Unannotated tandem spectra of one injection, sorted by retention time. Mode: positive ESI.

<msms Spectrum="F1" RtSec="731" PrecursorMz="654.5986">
<mz>636.5926 654.5975 618.5886 280.2627 163.0760 262.2537 133.0658 107.0504 325.1438 619.2770 105.0688 298.2739 145.0654 159.0811 619.5319 189.0916 171.0827 619.5776 121.0646 600.5690 143.0795 636.5370</mz>
<i>100 67 29 13 13 9 8 7 7 6 6 6 5 4 4 3 3 3 3 3 3 3</i>
</msms>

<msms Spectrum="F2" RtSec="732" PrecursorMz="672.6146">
<mz>654.6019 672.6141 636.5883 282.2819 655.6068 372.3122 618.5919 252.2649 373.3258 403.3653 265.2455 372.3370 655.5625 655.6457 336.3311 300.2853 264.2676 415.2106 636.5573</mz>
<i>100 58 45 21 18 10 9 8 8 7 7 5 5 5 5 5 5 4 4</i>
</msms>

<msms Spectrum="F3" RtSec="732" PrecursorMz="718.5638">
<mz>665.5964 701.6202 384.3273 401.3529 683.6076 718.5585 355.3011</mz>
<i>100 47 42 35 23 20 5</i>
</msms>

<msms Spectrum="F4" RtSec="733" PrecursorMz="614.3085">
<mz>80.0513 227.2015 357.0634 579.5294 268.9995 359.0622 356.0681 596.5928 332.2981 357.0810 516.4919 248.2028 73.0488 359.0781 557.2537 163.0790 358.0818 328.9623 597.3245 147.0726 579.4103 107.0480</mz>
<i>100 62 60 60 58 57 47 43 42 40 32 28 27 27 25 20 20 19 17 17 17 17</i>
</msms>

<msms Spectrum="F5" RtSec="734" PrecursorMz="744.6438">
<mz>667.6132 685.6150 386.3433 384.3260 401.3545 403.3688 676.5823 355.3028</mz>
<i>100 34 29 26 14 13 5 4</i>
</msms>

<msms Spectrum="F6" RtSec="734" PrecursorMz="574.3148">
<mz>100.1152 147.0829 244.8199</mz>
<i>100 36 12</i>
</msms>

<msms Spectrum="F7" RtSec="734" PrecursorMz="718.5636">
<mz>665.5970 701.6176 384.3268 401.3550 683.6071 718.5660 355.2987</mz>
<i>100 49 45 36 22 14 5</i>
</msms>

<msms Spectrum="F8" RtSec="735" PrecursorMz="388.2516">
<mz>355.0714 266.9936 129.0561 346.3099 304.2577 371.2344 101.0600 195.0374 111.0466 250.9541 147.0634 94.0638 73.0467 304.2730 267.0128 116.9690 320.2583 83.0511 281.0360 346.3238 89.0592 91.0524</mz>
<i>100 69 51 49 49 46 45 41 36 32 29 28 26 23 22 22 19 18 18 15 13 10</i>
</msms>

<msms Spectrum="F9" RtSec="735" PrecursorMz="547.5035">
<mz>547.5041 530.3746 89.0614 530.3918 292.2410 121.0642 248.2151</mz>
<i>100 7 5 3 2 1 1</i>
</msms>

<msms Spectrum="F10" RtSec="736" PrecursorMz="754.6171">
<mz>645.6287 681.6426 681.6753 663.6485 381.3855 565.5411 547.5079 529.4982 709.6651 647.6468 74.0981 529.4822 565.5682 547.5419 364.3571 565.5114 663.6074 636.6130 95.0874 564.5146 481.4137 100.1170</mz>
<i>100 74 26 25 24 17 15 13 12 9 8 7 7 7 6 6 6 4 4 4 3 3</i>
</msms>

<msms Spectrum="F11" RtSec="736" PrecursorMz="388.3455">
<mz>355.0726 304.2668 195.0371 267.0032 346.3065 250.9640 73.0488 94.0643 116.9686 101.0596 129.0554 111.0439 89.0616 388.3422 281.0622 371.2270 133.0861 150.0545 371.1133 105.0724 371.3242 147.0703</mz>
<i>100 73 59 54 42 32 32 28 24 24 23 15 14 14 13 12 11 10 9 7 6 6</i>
</msms>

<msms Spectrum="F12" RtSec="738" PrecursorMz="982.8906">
<mz>665.5959 965.8635 384.3258 965.9018 401.3509 667.6082 639.5884 683.5874 947.8489 923.8347 683.6327 356.0670 386.3493 923.8809 664.5681 403.3665 965.7739 664.5969</mz>
<i>100 78 24 18 17 12 11 9 9 9 6 6 5 5 4 4 3 3</i>
</msms>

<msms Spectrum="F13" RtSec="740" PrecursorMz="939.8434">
<mz>665.5957 939.8423 401.3508 384.3249 639.5838 683.6158 921.8488 921.8763 375.3360 358.3097 355.3062 921.8003</mz>
<i>100 92 31 28 20 16 5 5 5 5 4 3</i>
</msms>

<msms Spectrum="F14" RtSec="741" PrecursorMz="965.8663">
<mz>665.5952 401.3496 947.8552 647.6300 384.3316 646.6254 683.6063 947.9077 381.3865 645.6193 667.6019 920.8491 920.9008 663.6588 664.6298 723.5662 386.3276 667.5833 724.6152 382.3935 929.8807 403.3748</mz>
<i>100 27 20 19 18 18 12 9 6 5 5 4 4 4 4 4 3 3 3 3 3 3</i>
</msms>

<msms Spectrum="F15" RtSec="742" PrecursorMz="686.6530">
<mz>669.6206 386.3391 668.6062 403.3657 387.3414 105.0705 384.3225 404.3686 385.3277 401.3460 402.3556</mz>
<i>100 84 36 33 21 9 7 7 6 4 4</i>
</msms>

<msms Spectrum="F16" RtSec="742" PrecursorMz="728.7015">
<mz>669.6224 386.3437 728.7059 403.3695 691.6186 691.5914 401.3433 665.5842 647.6393 665.6046 105.0714 384.3315 665.6392 386.3101 683.6522 670.6510</mz>
<i>100 79 68 37 36 27 11 10 9 6 5 5 4 4 3 3</i>
</msms>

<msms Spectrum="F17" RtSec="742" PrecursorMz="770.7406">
<mz>102.1296 386.3506 386.3314 770.7382 387.3541 671.6317 100.1142 669.6199 669.6473 81.0731 294.2813</mz>
<i>100 58 42 38 23 20 12 10 5 4 3</i>
</msms>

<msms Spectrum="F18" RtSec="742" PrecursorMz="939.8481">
<mz>665.5930 939.8518 401.3554 384.3272 921.8170 683.6161 921.8490 683.5893</mz>
<i>100 77 30 22 9 7 7 5</i>
</msms>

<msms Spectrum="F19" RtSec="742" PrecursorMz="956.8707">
<mz>939.8561 665.5985 939.8116 401.3570 384.3337 683.6063 921.8440 683.5733 639.5797</mz>
<i>100 97 34 30 23 14 11 9 7</i>
</msms>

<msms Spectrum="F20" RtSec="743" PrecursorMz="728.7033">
<mz>669.6254 386.3427 728.6979 403.3690 665.5910 105.0708 647.6367 683.6599</mz>
<i>100 98 69 43 6 6 5 4</i>
</msms>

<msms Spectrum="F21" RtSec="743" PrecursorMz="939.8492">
<mz>665.5983 939.8455 401.3523 384.3255 921.8309 386.3412 683.6062 639.5726</mz>
<i>100 81 25 21 17 13 10 8</i>
</msms>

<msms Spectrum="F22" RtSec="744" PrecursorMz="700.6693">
<mz>665.5916 384.3281 401.3513 386.3423 683.6019 669.6189 105.0700 664.6359 664.5688 355.2933</mz>
<i>100 50 32 13 13 7 6 5 4 3</i>
</msms>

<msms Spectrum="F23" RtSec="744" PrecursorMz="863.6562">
<mz>386.3420 863.6550 195.0359 403.3819 116.9670 720.6146 669.6285</mz>
<i>100 98 95 14 9 6 6</i>
</msms>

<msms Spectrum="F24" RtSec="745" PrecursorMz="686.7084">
<mz>669.6282 386.3423 403.3689 668.6152 105.0712 387.3461 670.6298 385.3306</mz>
<i>100 96 40 17 9 7 4 3</i>
</msms>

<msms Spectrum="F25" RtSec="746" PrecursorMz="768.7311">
<mz>669.6263 386.3400 403.3648 100.1138 669.6051 403.3829 105.0692 100.1226</mz>
<i>100 56 43 26 23 10 6 4</i>
</msms>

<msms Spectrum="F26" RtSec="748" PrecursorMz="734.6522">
<mz>663.5852 681.5856 734.6413 401.3444 717.6205 681.6165 717.5976 383.4006 384.3215 689.6227 667.5987 402.3477 649.6779 173.0832 699.5858 402.3602 717.4719 717.5060 685.6116 717.3184 699.6314 718.3324</mz>
<i>100 54 45 37 32 27 24 22 18 17 17 15 14 14 13 13 12 12 12 11 11 10</i>
</msms>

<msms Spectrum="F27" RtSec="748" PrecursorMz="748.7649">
<mz>667.5977 703.6187 669.6279 386.3413 649.6655 685.6181 403.3625 385.3284 383.3981 402.3528 384.3306 666.5931 366.3777 669.6670 665.5908 666.6143 401.3548 667.5527 80.0516 685.6573 355.2965 383.4187</mz>
<i>100 54 41 34 32 21 20 19 18 15 12 10 9 6 6 6 5 5 4 4 3 3</i>
</msms>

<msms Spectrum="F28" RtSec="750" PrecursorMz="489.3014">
<mz>489.3087 448.3319 353.1396 117.1066 73.0306 429.2966 133.0859 80.0494 74.0979</mz>
<i>100 8 7 3 3 3 3 2 1</i>
</msms>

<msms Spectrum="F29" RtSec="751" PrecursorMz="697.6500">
<mz>697.6514 643.6027 381.3760 661.6011 638.6226 620.6256 666.6672 619.6251 661.6235 386.3747 679.6109 679.6330 381.3959 414.3879 364.3580 620.5994 386.3553 382.3844 661.6484 652.6761 100.1118</mz>
<i>100 71 57 57 43 43 25 24 22 19 19 19 19 15 14 12 10 10 6 6 4</i>
</msms>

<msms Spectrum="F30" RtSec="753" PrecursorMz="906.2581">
<mz>906.2608 429.0897 355.0714 341.0208 281.0518 221.0863 207.0327 415.0413 295.1015 400.9866 503.1161 147.0659 266.9990 489.0479 369.1207 503.0929 724.6060 73.0504 475.0169</mz>
<i>100 44 34 18 14 11 4 4 4 3 3 3 2 2 2 2 2 1 1</i>
</msms>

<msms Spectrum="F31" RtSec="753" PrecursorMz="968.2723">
<mz>80.0510 667.6028 665.5959 906.2669 341.0088 401.3608 384.3335 951.8641 355.0709 386.3561 666.6071 950.8413 668.6204 666.5770 429.0895 221.0843 281.0583 207.0395 401.3415 401.3752 384.3104 668.6431</mz>
<i>100 63 29 22 21 20 19 15 14 13 13 11 10 10 8 7 6 5 5 5 5 5</i>
</msms>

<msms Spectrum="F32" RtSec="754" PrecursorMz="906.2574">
<mz>906.2527 429.0872 355.0693 341.0175 281.0510 221.0839 207.0326 295.1012 266.9995 415.0359 503.1098 147.0650 889.2242 400.9815 489.0562 73.0480 369.1212</mz>
<i>100 42 35 17 11 11 4 4 3 3 3 3 2 2 2 1 1</i>
</msms>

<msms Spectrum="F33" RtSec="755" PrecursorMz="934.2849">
<mz>934.2924 917.4146 632.5970 173.0863 262.2593 280.2561 46.0680</mz>
<i>100 28 7 6 6 5 4</i>
</msms>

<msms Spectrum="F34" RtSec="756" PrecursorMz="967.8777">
<mz>667.6104 967.8697 386.3389 949.8559 401.3495 384.3242 403.3673 665.5903</mz>
<i>100 81 18 18 17 14 13 4</i>
</msms>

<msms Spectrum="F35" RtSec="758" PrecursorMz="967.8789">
<mz>667.6099 967.8736 386.3398 949.8682 401.3521 403.3680 384.3224</mz>
<i>100 75 18 15 14 13 11</i>
</msms>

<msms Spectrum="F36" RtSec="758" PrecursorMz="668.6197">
<mz>650.5997 668.6124 632.5975 262.2509 650.6514 280.2634 632.6255 614.5845 383.3777 412.3659 370.3535 385.3224 109.1027 105.0717 605.5908</mz>
<i>100 85 18 16 14 9 9 8 7 6 4 4 4 3 3</i>
</msms>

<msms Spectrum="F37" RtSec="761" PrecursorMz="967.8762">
<mz>667.6062 967.8724 386.3387 949.8582 384.3257 403.3676 401.3514 665.5873</mz>
<i>100 85 18 16 15 14 13 3</i>
</msms>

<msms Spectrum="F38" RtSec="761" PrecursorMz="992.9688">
<mz>947.8976 989.8556 647.6442 929.8990</mz>
<i>100 45 43 10</i>
</msms>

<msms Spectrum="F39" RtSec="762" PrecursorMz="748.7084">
<mz>667.6022 703.6248 386.3335 385.3273 402.3515 403.3597 685.6163 384.3148 666.5787 666.6135 665.5899 702.6246 669.6358 401.3466 356.3052 684.6267 401.3604 685.5842</mz>
<i>100 61 30 22 21 19 18 11 9 8 7 7 7 6 5 5 4 3</i>
</msms>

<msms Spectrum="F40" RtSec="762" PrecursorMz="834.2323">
<mz>834.2310 357.0718 355.0769 281.0510 283.0438 403.3571 385.3221 343.0147 503.0955 221.0758 163.0802 613.3571 356.0616 221.0847</mz>
<i>100 40 32 30 16 13 9 9 7 7 4 4 3 2</i>
</msms>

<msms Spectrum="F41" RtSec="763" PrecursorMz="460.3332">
<mz>381.2906 339.2459 297.1958 460.3394 255.1549 94.0669 60.0820 213.1001 80.0512 88.1114 119.0900 88.0797</mz>
<i>100 40 39 35 28 11 7 6 6 4 4 4</i>
</msms>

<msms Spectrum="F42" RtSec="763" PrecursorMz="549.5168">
<mz>549.5157 102.1332 142.9430 107.0521</mz>
<i>100 3 2 1</i>
</msms>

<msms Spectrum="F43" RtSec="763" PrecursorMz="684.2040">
<mz>429.0917 341.0208 355.0735 684.2036 667.6091 666.6104 648.6317 647.6201 384.3315 666.5845 221.0845 402.3473 386.3494 667.6292 666.6315 401.3543 401.3701 324.9955 207.0313 666.5649 382.3879 400.9928</mz>
<i>100 86 84 71 70 55 53 49 47 43 39 37 31 31 27 21 18 17 17 16 14 10</i>
</msms>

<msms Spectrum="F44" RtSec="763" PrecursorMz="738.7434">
<mz>647.6562 665.6556 679.6492 364.3698 566.5593 738.7485 675.6984 665.6871 647.6158 381.3781 675.6708 74.0979 643.6036</mz>
<i>100 90 68 42 35 24 23 23 22 17 15 15 7</i>
</msms>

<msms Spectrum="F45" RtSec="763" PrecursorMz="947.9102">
<mz>947.9105 647.6459 929.8978 381.3865 383.4026 364.3609</mz>
<i>100 94 10 7 5 4</i>
</msms>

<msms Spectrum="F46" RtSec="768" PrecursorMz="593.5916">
<mz>310.3110 593.5954 309.3284 327.3388 338.3372 353.1327 338.3481 282.2816 299.2921</mz>
<i>100 64 33 28 10 4 4 4 4</i>
</msms>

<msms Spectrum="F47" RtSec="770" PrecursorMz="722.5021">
<mz>645.6213 669.5994 649.6666 495.2626 663.6259 291.2323 687.6271 663.6681 607.3859 705.4705 705.4976 663.4247 663.4480 551.3310 397.4245 669.6306 667.5964 645.6483 133.0900 211.1318 386.3330 364.3511</mz>
<i>100 58 55 50 46 34 34 33 32 26 26 25 25 23 22 21 21 20 18 18 16 15</i>
</msms>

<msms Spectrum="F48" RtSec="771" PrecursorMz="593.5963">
<mz>593.5940 310.3119 327.3347 309.3275 355.3659 338.3423 299.3093</mz>
<i>100 97 37 34 10 8 4</i>
</msms>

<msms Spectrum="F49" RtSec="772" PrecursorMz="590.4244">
<mz>573.2905 590.4240 573.4022 373.1855 173.0827 291.2327 201.1095 89.0609 129.0544 247.2073 155.0701 396.1774 133.0881 111.0444 352.2560 227.1240 501.2511 183.1012 177.1112 165.0922 447.2383 121.0639</mz>
<i>100 56 30 24 19 13 11 10 9 8 8 8 8 7 6 6 5 5 4 4 4 4</i>
</msms>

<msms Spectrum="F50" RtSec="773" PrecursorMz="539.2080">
<mz>539.2119 283.0496 282.0511 284.0511 522.1367 281.0536 418.0401 147.0660 506.1063 329.9641 344.0138 328.9672 284.0343 207.0273 73.0485 222.0827 149.0667 225.0607 266.0262 195.0343 148.0662 209.0293</mz>
<i>100 28 23 17 13 12 11 11 10 8 7 6 5 5 4 4 4 3 3 3 3 3</i>
</msms>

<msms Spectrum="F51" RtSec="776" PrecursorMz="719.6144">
<mz>666.5994 702.6195 385.3289 684.6113 402.3557 384.3259 401.3528 719.6171</mz>
<i>100 47 24 21 19 18 13 9</i>
</msms>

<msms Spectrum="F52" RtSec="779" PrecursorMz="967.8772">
<mz>665.5950 967.8770 401.3520 384.3236 949.8652 667.6107 683.6030</mz>
<i>100 95 27 25 20 16 11</i>
</msms>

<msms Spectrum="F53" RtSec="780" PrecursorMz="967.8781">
<mz>665.5946 967.8754 401.3512 384.3253 949.8556 683.6083 667.6084</mz>
<i>100 90 29 23 21 12 10</i>
</msms>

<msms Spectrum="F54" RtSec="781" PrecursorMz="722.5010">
<mz>722.5062 705.6080 663.4715 663.6375 495.2703 705.4800 645.6133 649.6818 669.5936 551.3354 291.2369 645.6385 663.4366 607.3994 667.5883 381.3827 705.4595 607.3763 133.0853 705.6378 550.5490 705.6635</mz>
<i>100 25 20 19 19 15 15 14 14 14 13 13 11 9 9 8 8 8 7 7 6 6</i>
</msms>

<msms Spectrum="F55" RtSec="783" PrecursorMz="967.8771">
<mz>665.5957 967.8763 401.3522 384.3259 949.8602 683.6023 667.6116</mz>
<i>100 95 30 24 20 15 8</i>
</msms>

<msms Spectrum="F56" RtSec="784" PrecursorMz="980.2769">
<mz>980.2701 429.0876 281.0521 355.0667 503.1055 341.0177 221.0841 415.0366 295.1032 207.0314 963.2517 147.0656 266.9994 369.1204 326.9683 725.6136 724.5773 489.0540</mz>
<i>100 22 20 20 18 12 9 5 4 4 3 3 2 1 1 1 1 1</i>
</msms>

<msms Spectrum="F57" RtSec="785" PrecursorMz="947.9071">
<mz>947.9075 645.6270 929.8992 663.6358 381.3853 647.6434 364.3568</mz>
<i>100 71 15 14 11 8 3</i>
</msms>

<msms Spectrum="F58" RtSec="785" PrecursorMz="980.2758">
<mz>980.2805 429.0857 281.0515 355.0708 503.1089 341.0188 221.0846 207.0334 415.0320 577.1028 147.0661 963.2548 369.1195 295.1060 267.0000 355.0435 474.9931 386.3444 963.2107 73.0486 489.0458 386.3275</mz>
<i>100 24 19 19 17 9 8 3 3 2 2 2 2 2 2 1 1 1 1 1 1 1</i>
</msms>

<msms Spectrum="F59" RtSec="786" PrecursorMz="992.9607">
<mz>947.9069 645.6268 663.6452 929.8908 992.9528 645.5946 645.6700</mz>
<i>100 46 17 10 8 7 5</i>
</msms>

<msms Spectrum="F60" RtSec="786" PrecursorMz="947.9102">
<mz>947.9097 645.6294 663.6354 929.9009 381.3877 647.6385</mz>
<i>100 70 18 12 9 6</i>
</msms>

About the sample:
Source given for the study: unidentified soil organisms
MS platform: TripleTOF 5600
Study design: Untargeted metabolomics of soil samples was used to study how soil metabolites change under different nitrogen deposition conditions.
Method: positive mode, TripleTOF 5600
Material: soil
Study: Nitrogen deposition soil samples
Accession: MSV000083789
